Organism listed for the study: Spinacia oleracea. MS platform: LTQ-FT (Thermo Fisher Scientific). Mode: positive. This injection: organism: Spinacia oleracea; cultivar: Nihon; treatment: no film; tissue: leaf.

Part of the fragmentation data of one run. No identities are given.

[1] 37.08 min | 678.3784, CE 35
mass=334.9142 | h=0.04
mass=347.3628 | h=0.09
mass=353.8850 | h=0.04
mass=435.1672 | h=0.04
mass=459.1375 | h=0.05
mass=459.9980 | h=0.07
mass=537.2641 | h=1.00
mass=553.9332 | h=0.14
mass=580.2639 | h=0.05
mass=661.0312 | h=0.06

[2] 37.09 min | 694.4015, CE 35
mass=210.0943 | h=0.26
mass=227.0499 | h=0.17
mass=230.2750 | h=0.15
mass=353.2797 | h=0.77
mass=389.4743 | h=0.13
mass=497.5369 | h=0.18
mass=502.9244 | h=0.17
mass=513.9780 | h=0.71
mass=515.0045 | h=0.15
mass=539.0980 | h=0.08
mass=595.7540 | h=1.00
mass=596.4688 | h=0.12
mass=600.6641 | h=0.23
mass=602.6121 | h=0.19
mass=627.4476 | h=0.16
mass=659.8535 | h=0.20
mass=676.4114 | h=0.35
mass=678.9312 | h=0.12

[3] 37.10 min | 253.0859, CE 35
mass=103.1260 | h=0.02
mass=151.0832 | h=1.00
mass=165.1287 | h=0.03
mass=167.0693 | h=0.08
mass=179.0256 | h=0.04
mass=225.1236 | h=0.14
mass=238.1029 | h=0.21
mass=239.1787 | h=0.05

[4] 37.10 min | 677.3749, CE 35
mass=269.1464 | h=0.41
mass=397.0547 | h=1.00
mass=440.3684 | h=0.69
mass=465.1777 | h=0.30
mass=514.8859 | h=0.43
mass=546.5389 | h=0.37
mass=602.5558 | h=0.74
mass=645.4507 | h=0.47
mass=659.0502 | h=0.49
mass=660.2282 | h=0.92

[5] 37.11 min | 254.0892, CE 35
mass=129.0472 | h=0.10
mass=151.0107 | h=1.00
mass=152.1232 | h=0.10
mass=167.1142 | h=0.02
mass=179.0637 | h=0.03
mass=185.0759 | h=0.03
mass=197.2162 | h=0.04
mass=225.1625 | h=0.09
mass=238.0256 | h=0.16
mass=239.1295 | h=0.04

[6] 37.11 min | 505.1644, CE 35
mass=165.2106 | h=0.10
mass=195.2456 | h=0.09
mass=209.0683 | h=0.10
mass=253.1877 | h=1.00
mass=288.0610 | h=0.04
mass=325.2925 | h=0.14
mass=329.1996 | h=0.80
mass=347.1146 | h=0.08
mass=383.8320 | h=0.05
mass=448.1619 | h=0.05
mass=474.8199 | h=0.11
mass=476.4649 | h=0.02
mass=482.2211 | h=0.05
mass=486.5749 | h=0.16

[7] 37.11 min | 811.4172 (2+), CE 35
mass=665.8067 | h=0.18
mass=666.5092 | h=0.20
mass=679.9892 | h=1.00
mass=680.8488 | h=0.18
mass=722.3696 | h=0.16
mass=723.0873 | h=0.19
mass=727.5198 | h=0.09
mass=736.2444 | h=0.72
mass=736.9445 | h=0.96
mass=788.0676 | h=0.27
mass=793.0851 | h=0.10
mass=994.3434 | h=0.07
mass=1065.4199 | h=0.12
mass=1066.4489 | h=0.08
mass=1164.4536 | h=0.29
mass=1165.5048 | h=0.19
mass=1221.4418 | h=0.13
mass=1222.4905 | h=0.12

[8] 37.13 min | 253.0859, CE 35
mass=129.1659 | h=0.07
mass=151.1494 | h=1.00
mass=179.1142 | h=0.03
mass=197.1576 | h=0.04
mass=225.1212 | h=0.14
mass=238.0855 | h=0.12
mass=239.0999 | h=0.06

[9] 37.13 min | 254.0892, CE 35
mass=129.1494 | h=0.12
mass=151.0949 | h=1.00
mass=152.1342 | h=0.11
mass=167.1944 | h=0.03
mass=185.1109 | h=0.04
mass=197.2061 | h=0.05
mass=225.1398 | h=0.09
mass=226.0308 | h=0.02
mass=238.1675 | h=0.15
mass=239.1436 | h=0.03

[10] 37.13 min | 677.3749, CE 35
mass=280.8227 | h=0.66
mass=290.1997 | h=0.77
mass=347.1268 | h=0.43
mass=358.9022 | h=0.65
mass=465.2884 | h=1.00
mass=515.5439 | h=0.35
mass=517.4921 | h=0.19
mass=521.5667 | h=0.30
mass=536.4669 | h=0.27
mass=548.3898 | h=0.28
mass=659.0955 | h=0.34

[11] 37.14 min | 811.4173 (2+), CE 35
mass=665.7276 | h=0.13
mass=666.3404 | h=0.20
mass=666.9974 | h=0.07
mass=680.0543 | h=0.96
mass=680.9677 | h=0.15
mass=722.7247 | h=0.23
mass=723.4349 | h=0.07
mass=728.1024 | h=0.09
mass=736.2568 | h=0.65
mass=736.9719 | h=1.00
mass=788.1031 | h=0.22
mass=793.2019 | h=0.11
mass=1065.3979 | h=0.15
mass=1164.4438 | h=0.26
mass=1165.4673 | h=0.21
mass=1166.4696 | h=0.07
mass=1221.4756 | h=0.14
mass=1222.4771 | h=0.12

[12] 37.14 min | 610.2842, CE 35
mass=174.2009 | h=0.03
mass=195.0785 | h=0.19
mass=224.1862 | h=0.03
mass=236.1389 | h=0.10
mass=365.2242 | h=0.15
mass=366.3115 | h=0.04
mass=368.1718 | h=0.10
mass=397.2199 | h=0.96
mass=398.2100 | h=0.26
mass=404.2254 | h=0.02
mass=434.2230 | h=0.02
mass=436.1475 | h=0.11
mass=437.1176 | h=0.03
mass=448.1660 | h=1.00
mass=449.2994 | h=0.22
mass=577.2028 | h=0.23
mass=578.3289 | h=0.07
mass=592.2744 | h=0.04

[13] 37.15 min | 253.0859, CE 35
mass=151.1260 | h=1.00
mass=152.1758 | h=0.02
mass=167.1613 | h=0.06
mass=185.1953 | h=0.04
mass=197.2281 | h=0.08
mass=225.2104 | h=0.10
mass=238.1800 | h=0.15
mass=239.0990 | h=0.07

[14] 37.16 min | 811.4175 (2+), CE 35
mass=665.8035 | h=0.09
mass=666.4832 | h=0.14
mass=679.7134 | h=0.27
mass=680.4297 | h=0.60
mass=722.7717 | h=0.16
mass=728.1866 | h=0.06
mass=736.6794 | h=1.00
mass=737.3736 | h=0.19
mass=787.8837 | h=0.05
mass=788.4903 | h=0.13
mass=1065.3918 | h=0.07
mass=1066.3319 | h=0.09
mass=1164.4459 | h=0.17
mass=1165.4198 | h=0.20
mass=1166.5125 | h=0.06
mass=1221.4546 | h=0.07
mass=1222.4905 | h=0.12
mass=1223.4160 | h=0.05

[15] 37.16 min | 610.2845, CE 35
mass=174.1979 | h=0.04
mass=195.0796 | h=0.17
mass=224.2835 | h=0.03
mass=236.2208 | h=0.08
mass=336.2399 | h=0.03
mass=365.2380 | h=0.14
mass=366.3406 | h=0.05
mass=368.1659 | h=0.12
mass=397.2416 | h=0.95
mass=398.2954 | h=0.23
mass=434.1025 | h=0.03
mass=436.0922 | h=0.12
mass=437.2374 | h=0.03
mass=448.1967 | h=1.00
mass=449.2604 | h=0.23
mass=577.1951 | h=0.23
mass=578.2132 | h=0.08
mass=592.2332 | h=0.03

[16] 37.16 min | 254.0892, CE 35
mass=129.1330 | h=0.09
mass=151.0112 | h=1.00
mass=152.0618 | h=0.10
mass=167.1402 | h=0.03
mass=179.1479 | h=0.03
mass=185.1611 | h=0.03
mass=197.1220 | h=0.05
mass=225.1117 | h=0.11
mass=238.1725 | h=0.14
mass=239.0767 | h=0.03

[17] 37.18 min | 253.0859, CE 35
mass=108.9545 | h=0.02
mass=129.1551 | h=0.12
mass=151.1454 | h=1.00
mass=152.0602 | h=0.03
mass=165.1310 | h=0.02
mass=167.1726 | h=0.03
mass=179.0911 | h=0.03
mass=197.1438 | h=0.09
mass=209.1143 | h=0.02
mass=225.1559 | h=0.10
mass=238.1366 | h=0.20

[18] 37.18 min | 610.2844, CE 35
mass=195.0829 | h=0.14
mass=224.2590 | h=0.03
mass=236.2131 | h=0.09
mass=336.3235 | h=0.03
mass=365.2391 | h=0.14
mass=366.3301 | h=0.05
mass=368.1187 | h=0.10
mass=380.2038 | h=0.02
mass=397.2043 | h=0.95
mass=398.3201 | h=0.23
mass=434.2679 | h=0.02
mass=436.0320 | h=0.12
mass=448.1903 | h=1.00
mass=449.1910 | h=0.20
mass=577.1999 | h=0.24
mass=578.2178 | h=0.09
mass=591.1791 | h=0.04
mass=592.1149 | h=0.03

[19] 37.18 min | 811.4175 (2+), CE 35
mass=665.7727 | h=0.11
mass=666.4221 | h=0.16
mass=679.7458 | h=0.33
mass=680.4180 | h=0.47
mass=722.6318 | h=0.22
mass=727.6826 | h=0.09
mass=736.5364 | h=1.00
mass=737.4740 | h=0.19
mass=788.0346 | h=0.15
mass=793.3737 | h=0.06
mass=994.2984 | h=0.05
mass=1065.4169 | h=0.09
mass=1066.3928 | h=0.07
mass=1164.3977 | h=0.22
mass=1165.4272 | h=0.18
mass=1166.4243 | h=0.05
mass=1221.4220 | h=0.09
mass=1222.4937 | h=0.09

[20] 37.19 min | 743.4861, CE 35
mass=243.0976 | h=0.05
mass=335.1728 | h=0.15
mass=495.8635 | h=0.12
mass=571.3748 | h=0.96
mass=602.3474 | h=0.07
mass=607.1091 | h=0.57
mass=608.3173 | h=0.32
mass=646.2440 | h=0.11
mass=655.6037 | h=0.42
mass=656.3209 | h=0.22
mass=678.1214 | h=0.07
mass=680.1131 | h=0.31
mass=684.2186 | h=0.27
mass=687.4238 | h=0.10
mass=693.6172 | h=1.00
mass=694.5916 | h=0.11
mass=722.0912 | h=0.09
mass=727.8087 | h=0.15

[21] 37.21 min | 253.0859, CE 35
mass=123.1160 | h=0.05
mass=129.1698 | h=0.13
mass=151.1577 | h=1.00
mass=167.0832 | h=0.03
mass=194.0403 | h=0.04
mass=197.1276 | h=0.06
mass=238.0294 | h=0.13

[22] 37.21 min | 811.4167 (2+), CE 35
mass=666.0213 | h=0.25
mass=666.8802 | h=0.07
mass=680.0185 | h=0.74
mass=680.8919 | h=0.15
mass=722.6294 | h=0.18
mass=736.5461 | h=1.00
mass=737.4255 | h=0.25
mass=788.0883 | h=0.14
mass=788.8347 | h=0.06
mass=793.1148 | h=0.07
mass=794.0389 | h=0.05
mass=1065.3652 | h=0.09
mass=1066.4207 | h=0.08
mass=1164.4680 | h=0.21
mass=1165.5237 | h=0.17
mass=1166.4330 | h=0.05
mass=1221.4856 | h=0.10
mass=1222.4379 | h=0.10

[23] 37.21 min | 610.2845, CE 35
mass=174.1074 | h=0.04
mass=195.1165 | h=0.17
mass=224.1910 | h=0.03
mass=236.2487 | h=0.09
mass=348.1489 | h=0.03
mass=365.2278 | h=0.14
mass=366.2966 | h=0.06
mass=368.1587 | h=0.11
mass=369.1819 | h=0.03
mass=380.0532 | h=0.03
mass=397.2194 | h=0.98
mass=398.2730 | h=0.22
mass=436.1288 | h=0.12
mass=448.1998 | h=1.00
mass=449.1900 | h=0.21
mass=577.2377 | h=0.23
mass=578.2303 | h=0.09
mass=592.2253 | h=0.03

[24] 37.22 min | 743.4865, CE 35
mass=311.2119 | h=0.08
mass=335.3473 | h=0.07
mass=571.4349 | h=1.00
mass=607.2344 | h=0.51
mass=608.3213 | h=0.09
mass=609.4589 | h=0.07
mass=646.2943 | h=0.31
mass=655.7960 | h=0.34
mass=656.6609 | h=0.08
mass=665.8997 | h=0.08
mass=678.9355 | h=0.10
mass=679.9370 | h=0.13
mass=684.0096 | h=0.09
mass=687.8965 | h=0.17
mass=693.9183 | h=0.67
mass=717.2565 | h=0.08
mass=720.6896 | h=0.09
mass=725.1057 | h=0.09

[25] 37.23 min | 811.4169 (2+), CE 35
mass=666.0490 | h=0.22
mass=666.9028 | h=0.06
mass=679.6979 | h=0.34
mass=680.4206 | h=0.52
mass=722.2385 | h=0.09
mass=722.8522 | h=0.12
mass=736.5965 | h=1.00
mass=737.4727 | h=0.19
mass=787.8544 | h=0.09
mass=788.5590 | h=0.10
mass=793.0184 | h=0.07
mass=793.8318 | h=0.05
mass=1065.4066 | h=0.07
mass=1066.3950 | h=0.07
mass=1164.4309 | h=0.18
mass=1165.5072 | h=0.16
mass=1221.4723 | h=0.09
mass=1222.4783 | h=0.13

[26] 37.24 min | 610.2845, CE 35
mass=195.1243 | h=0.18
mass=224.1788 | h=0.03
mass=236.1996 | h=0.09
mass=348.2576 | h=0.03
mass=365.1950 | h=0.15
mass=366.1860 | h=0.05
mass=368.1548 | h=0.12
mass=397.1740 | h=1.00
mass=398.2347 | h=0.24
mass=434.1983 | h=0.03
mass=436.0923 | h=0.14
mass=437.1638 | h=0.03
mass=448.2188 | h=0.94
mass=449.2076 | h=0.21
mass=577.2451 | h=0.21
mass=578.3347 | h=0.09
mass=591.2491 | h=0.03
mass=592.2380 | h=0.03

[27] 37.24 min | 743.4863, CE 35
mass=317.2047 | h=0.06
mass=335.3384 | h=0.06
mass=489.2761 | h=0.04
mass=530.2671 | h=0.04
mass=571.3179 | h=1.00
mass=574.6406 | h=0.05
mass=607.2385 | h=0.56
mass=608.2789 | h=0.14
mass=646.6411 | h=0.22
mass=655.8954 | h=0.54
mass=678.4576 | h=0.09
mass=680.0654 | h=0.17
mass=687.5247 | h=0.05
mass=693.3352 | h=0.54
mass=694.2122 | h=0.10
mass=722.2841 | h=0.03
mass=725.2581 | h=0.09
mass=728.2668 | h=0.04

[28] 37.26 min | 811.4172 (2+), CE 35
mass=666.0820 | h=0.25
mass=666.9131 | h=0.05
mass=680.0051 | h=0.71
mass=680.9044 | h=0.15
mass=722.6165 | h=0.19
mass=723.4469 | h=0.05
mass=727.7025 | h=0.06
mass=736.5334 | h=1.00
mass=737.4070 | h=0.24
mass=788.0784 | h=0.16
mass=793.5280 | h=0.08
mass=1065.3809 | h=0.09
mass=1066.3425 | h=0.07
mass=1164.4236 | h=0.20
mass=1165.4565 | h=0.17
mass=1166.5054 | h=0.04
mass=1221.4109 | h=0.11
mass=1222.4719 | h=0.09

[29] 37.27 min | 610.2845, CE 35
mass=174.2041 | h=0.03
mass=192.1491 | h=0.02
mass=195.1040 | h=0.16
mass=224.2491 | h=0.03
mass=236.2088 | h=0.08
mass=365.2503 | h=0.14
mass=366.2360 | h=0.05
mass=368.1270 | h=0.12
mass=369.1987 | h=0.03
mass=397.1855 | h=0.91
mass=398.2326 | h=0.28
mass=436.1248 | h=0.13
mass=437.1503 | h=0.03
mass=448.1617 | h=1.00
mass=449.1501 | h=0.26
mass=577.1744 | h=0.21
mass=578.2192 | h=0.08
mass=592.2731 | h=0.02

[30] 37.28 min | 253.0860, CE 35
mass=123.1433 | h=0.03
mass=129.0873 | h=0.07
mass=151.1447 | h=1.00
mass=152.0827 | h=0.03
mass=179.2293 | h=0.03
mass=185.1937 | h=0.05
mass=197.2305 | h=0.03
mass=225.1513 | h=0.07
mass=235.0024 | h=0.04
mass=238.0172 | h=0.13
mass=239.1002 | h=0.04
